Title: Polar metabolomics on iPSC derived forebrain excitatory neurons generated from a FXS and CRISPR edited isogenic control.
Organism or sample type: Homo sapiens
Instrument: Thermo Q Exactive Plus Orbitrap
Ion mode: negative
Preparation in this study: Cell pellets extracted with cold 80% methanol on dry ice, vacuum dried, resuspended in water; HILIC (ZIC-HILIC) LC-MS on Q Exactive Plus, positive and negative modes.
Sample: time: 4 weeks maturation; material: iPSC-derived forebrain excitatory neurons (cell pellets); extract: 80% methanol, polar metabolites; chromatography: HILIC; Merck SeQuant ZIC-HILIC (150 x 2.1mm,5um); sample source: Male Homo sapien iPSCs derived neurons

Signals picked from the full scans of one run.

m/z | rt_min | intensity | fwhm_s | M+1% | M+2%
83.024 | 14.39 | 1.1e6 | 28 | - | -
134.046 | 14.39 | 4.2e5 | 19 | - | -
78.958 | 14.42 | 6.4e5 | 20 | - | -
116.024 | 14.44 | 3.0e5 | 123 | - | -
91.029 | 14.61 | 8.8e5 | 36 | - | -
89.023 | 14.75 | 4.3e5 | 48 | - | -
91.029 | 14.88 | 7.4e5 | 10 | - | -
78.958 | 14.97 | 5.2e5 | 15 | - | -
83.024 | 15.05 | 1.3e6 | 61 | - | -
121.051 | 15.05 | 7.0e5 | 23 | - | -
82.029 | 15.05 | 5.9e5 | 81 | - | -
89.023 | 15.14 | 4.4e5 | 23 | - | -
91.029 | 15.34 | 8.9e5 | 58 | 6 | -
107.024 | 15.34 | 5.5e5 | 165 | - | -
95.024 | 15.34 | 4.0e5 | 170 | - | -
189.078 | 15.34 | 3.8e5 | 39 | - | -
164.046 | 15.34 | 2.6e5 | 165 | - | -
106.040 | 15.36 | 6.5e6 | 36 | - | -
136.051 | 15.36 | 8.6e5 | 155 | - | -
121.051 | 15.36 | 7.6e5 | 41 | 5 | -
108.019 | 15.36 | 5.8e5 | 41 | - | -
121.040 | 15.36 | 4.3e5 | 180 | - | -
146.035 | 15.36 | 3.5e5 | 20 | - | -
161.046 | 15.36 | 3.5e5 | 41 | - | -
173.046 | 15.36 | 3.4e5 | 39 | - | -
90.008 | 15.48 | 4.9e5 | 20 | - | -
89.023 | 15.50 | 4.3e5 | 19 | - | -
114.933 | 15.50 | 3.1e5 | 113 | - | -
134.046 | 15.53 | 3.7e5 | 6 | - | -
134.046 | 15.60 | 3.8e5 | 12 | - | -
106.040 | 15.63 | 4.6e6 | 7 | - | -
83.024 | 15.67 | 9.5e5 | 28 | 3 | -
134.035 | 15.67 | 7.6e5 | 22 | - | -
136.051 | 15.67 | 6.8e5 | 23 | - | -
187.062 | 15.67 | 3.7e5 | 65 | 11 | -
160.051 | 15.67 | 3.7e5 | 39 | - | -
96.968 | 15.72 | 6.5e5 | 7 | - | -
89.023 | 15.77 | 4.3e5 | 22 | - | -
134.894 | 15.87 | 4.4e5 | 80 | - | -
76.969 | 15.87 | 2.9e5 | 87 | - | -
96.968 | 15.94 | 6.8e5 | 23 | - | -
148.051 | 15.96 | 4.9e5 | 10 | - | -
83.024 | 16.04 | 7.1e5 | 22 | - | -
89.023 | 16.04 | 5.0e5 | 17 | - | -
91.029 | 16.04 | 4.6e5 | 10 | - | -
82.029 | 16.04 | 3.2e5 | 29 | - | -
91.029 | 16.23 | 4.5e5 | 6 | - | -
114.933 | 16.23 | 2.7e5 | 17 | - | -
89.023 | 16.33 | 4.4e5 | 7 | - | -
91.029 | 16.38 | 4.3e5 | 4 | - | -
90.008 | 16.38 | 2.8e5 | 6 | - | -
